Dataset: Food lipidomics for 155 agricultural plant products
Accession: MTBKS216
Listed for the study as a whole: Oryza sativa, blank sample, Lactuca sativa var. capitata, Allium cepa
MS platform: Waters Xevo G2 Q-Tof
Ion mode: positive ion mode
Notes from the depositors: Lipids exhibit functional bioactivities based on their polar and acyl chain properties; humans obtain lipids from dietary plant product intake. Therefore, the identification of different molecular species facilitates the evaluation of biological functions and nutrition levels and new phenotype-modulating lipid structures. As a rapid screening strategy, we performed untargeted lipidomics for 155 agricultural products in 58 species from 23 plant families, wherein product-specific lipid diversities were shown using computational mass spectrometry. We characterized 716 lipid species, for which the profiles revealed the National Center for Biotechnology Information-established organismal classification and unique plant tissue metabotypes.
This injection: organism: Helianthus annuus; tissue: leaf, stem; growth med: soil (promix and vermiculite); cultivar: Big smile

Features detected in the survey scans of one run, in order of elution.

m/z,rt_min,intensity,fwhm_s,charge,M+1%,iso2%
688.494,9.37,6.3e2,2,-,-,-
909.641,9.37,5.1e2,5,-,-,-
873.578,9.37,4.4e2,6,-,-,-
846.798,9.37,4.8e2,4,-,-,-
169.136,9.37,6.4e2,3,-,-,-
908.661,9.37,4.0e2,4,-,-,-
712.490,9.38,1.1e3,7,1,45,-
860.817,9.38,7.8e2,3,-,-,-
546.512,9.38,7.7e2,3,1,25,-
719.462,9.38,7.2e2,3,-,-,-
859.783,9.38,5.1e2,2,-,-,-
149.023,9.38,4.8e2,2,-,-,-
895.558,9.38,4.2e2,3,-,-,-
916.865,9.38,4.2e2,1,-,-,-
392.293,9.39,6.1e2,2,-,-,-
943.858,9.39,5.6e2,3,-,-,-
697.474,9.39,4.3e2,2,-,-,-
1372.269,9.39,3.5e2,3,-,-,-
907.816,9.39,3.4e2,2,-,-,-
946.875,9.39,9.8e2,3,-,-,-
736.696,9.39,6.0e2,3,-,-,-
199.171,9.39,4.7e2,2,-,-,-
682.666,9.39,3.4e2,1,-,-,-
820.779,9.40,1.4e3,4,-,-,-
1360.269,9.40,7.7e2,5,-,-,-
723.688,9.40,4.5e2,3,-,-,-
907.638,9.40,4.2e2,2,-,-,-
575.498,9.40,3.7e2,3,-,-,-
411.399,9.40,3.4e2,2,-,-,-
170.129,9.41,1.0e3,3,-,-,-
149.025,9.41,1.0e3,4,-,-,-
536.436,9.41,9.2e2,4,-,-,-
695.465,9.41,5.6e2,3,1,51,-
697.485,9.41,4.8e2,5,-,-,-
692.520,9.42,5.5e2,7,-,-,-
1359.270,9.42,4.6e2,4,-,-,-
947.861,9.42,4.6e2,1,-,-,-
717.438,9.42,3.5e2,2,-,-,-
722.684,9.42,3.3e2,4,-,-,-
410.389,9.42,1.3e3,8,-,-,-
1347.262,9.42,4.7e2,3,-,-,-
724.683,9.42,3.7e2,4,-,-,-
735.671,9.43,4.4e2,3,-,-,-
1023.905,9.43,3.7e2,2,-,-,-
945.867,9.43,9.2e2,5,-,-,-
696.669,9.43,7.0e2,2,-,-,-
149.028,9.43,6.9e2,3,-,-,-
719.436,9.43,3.6e2,3,-,-,-
737.694,9.43,3.5e2,1,-,-,-
129.103,9.43,3.4e2,2,-,-,-
690.512,9.43,1.4e3,4,-,-,-
673.487,9.43,4.6e2,1,-,-,-
871.568,9.44,7.5e2,1,-,-,-
760.559,9.44,3.4e2,2,-,-,-
241.203,9.44,3.3e2,3,-,-,-
932.867,9.44,6.4e2,4,-,-,-
688.484,9.44,6.3e2,5,-,-,-
946.895,9.44,5.2e2,1,-,-,-
894.546,9.44,4.5e2,2,-,-,-
717.452,9.44,4.2e2,2,-,-,-
783.537,9.44,4.0e2,5,-,-,-
427.379,9.44,3.4e2,2,-,-,-
688.496,9.45,8.2e2,6,-,-,-
756.543,9.45,5.6e2,4,-,-,-
872.574,9.45,8.3e2,5,-,-,-
190.958,9.45,6.9e2,3,-,-,-
975.867,9.45,6.4e2,3,-,-,-
830.767,9.45,3.8e2,5,-,-,-
932.850,9.46,6.5e2,4,-,-,-
1021.899,9.46,6.1e2,6,-,-,-
1008.877,9.46,4.7e2,1,-,-,-
719.464,9.46,4.1e2,2,-,-,-
139.125,9.46,3.4e2,6,-,-,-
716.510,9.46,1.0e3,2,-,-,-
188.959,9.46,6.4e2,2,-,-,-
838.821,9.46,3.5e2,4,-,-,-
715.508,9.46,8.6e2,6,-,-,-
972.856,9.46,7.1e2,2,-,-,-
575.505,9.46,5.6e2,3,-,-,-
689.493,9.46,4.8e2,3,-,-,-
537.437,9.46,4.6e2,3,-,-,-
1021.869,9.47,5.8e2,4,-,-,-
906.859,9.47,4.2e2,2,-,-,-
1006.889,9.47,4.0e2,3,-,-,-
830.798,9.47,3.5e2,5,-,-,-
860.799,9.48,1.2e3,2,-,-,-
1022.885,9.48,9.0e2,2,-,-,-
114.095,9.48,8.4e2,2,-,-,-
910.641,9.48,5.9e2,4,-,-,-
831.795,9.48,5.7e2,2,-,-,-
982.854,9.48,5.1e2,3,-,-,-
846.797,9.48,3.4e2,2,-,-,-
712.492,9.48,1.0e3,3,-,-,-
757.576,9.48,3.6e2,3,-,-,-
536.438,9.49,1.1e3,6,-,-,-
169.136,9.49,9.4e2,4,-,-,-
893.541,9.49,5.9e2,3,-,-,-
547.517,9.49,5.9e2,2,-,-,-
892.552,9.49,5.8e2,1,-,-,-
847.807,9.49,4.8e2,4,-,-,-
